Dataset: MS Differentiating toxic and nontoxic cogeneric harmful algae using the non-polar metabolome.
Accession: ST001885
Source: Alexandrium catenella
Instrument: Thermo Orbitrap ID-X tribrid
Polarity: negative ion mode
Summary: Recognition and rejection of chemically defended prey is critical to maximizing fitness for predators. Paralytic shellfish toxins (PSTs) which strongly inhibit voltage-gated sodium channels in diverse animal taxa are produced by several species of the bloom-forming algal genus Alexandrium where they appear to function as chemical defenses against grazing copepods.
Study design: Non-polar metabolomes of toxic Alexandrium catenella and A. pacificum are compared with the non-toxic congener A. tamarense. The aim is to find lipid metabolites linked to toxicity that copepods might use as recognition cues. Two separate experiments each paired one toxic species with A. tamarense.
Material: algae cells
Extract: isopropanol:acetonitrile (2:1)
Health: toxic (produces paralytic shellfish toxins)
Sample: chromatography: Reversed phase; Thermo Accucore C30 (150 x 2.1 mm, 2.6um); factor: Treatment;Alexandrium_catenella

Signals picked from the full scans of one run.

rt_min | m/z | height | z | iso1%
4.48 | 1522.060 | 2.0e5 | 1 | 71
4.48 | 909.509 | 1.7e5 | 1 | 47
4.48 | 706.436 | 1.5e5 | - | -
4.48 | 1548.076 | 1.4e5 | 1 | 125
4.48 | 728.514 | 1.0e5 | - | -
4.48 | 942.565 | 1.0e5 | - | -
4.48 | 172.830 | 9.4e4 | - | -
4.48 | 729.518 | 9.2e4 | - | -
4.48 | 231.932 | 8.7e4 | - | -
4.48 | 1193.668 | 8.3e4 | 1 | 98
4.48 | 802.560 | 8.2e4 | - | -
4.48 | 595.021 | 8.2e4 | - | -
4.48 | 923.554 | 8.1e4 | - | -
4.49 | 863.545 | 3.8e5 | 1 | 62
4.49 | 602.455 | 2.4e5 | - | -
4.49 | 485.274 | 2.2e5 | - | -
4.49 | 439.252 | 1.8e5 | - | -
4.49 | 170.833 | 1.8e5 | - | -
4.49 | 529.281 | 1.3e5 | - | -
4.49 | 168.836 | 1.2e5 | - | -
4.49 | 1074.781 | 1.1e5 | - | -
4.49 | 959.626 | 1.0e5 | 1 | 60
4.49 | 590.446 | 1.0e5 | - | -
4.49 | 977.497 | 8.9e4 | 1 | 44
4.49 | 987.551 | 8.9e4 | - | -
4.49 | 306.999 | 7.1e4 | - | -
4.50 | 819.530 | 3.1e5 | 1 | 53
4.50 | 666.404 | 3.1e5 | 1 | 33
4.50 | 1080.634 | 2.8e5 | 1 | 73
4.50 | 1017.650 | 1.3e5 | 1 | 59
4.50 | 961.641 | 8.6e4 | - | -
4.50 | 1007.612 | 8.5e4 | - | -
4.50 | 762.529 | 7.5e4 | - | -
4.50 | 1342.025 | 7.4e4 | - | -
4.50 | 334.994 | 7.3e4 | - | -
4.51 | 963.586 | 3.1e5 | 1 | 50
4.51 | 523.359 | 2.9e5 | 1 | 27
4.51 | 505.352 | 1.8e5 | - | -
4.51 | 479.352 | 1.3e5 | - | -
4.51 | 674.463 | 1.3e5 | - | -
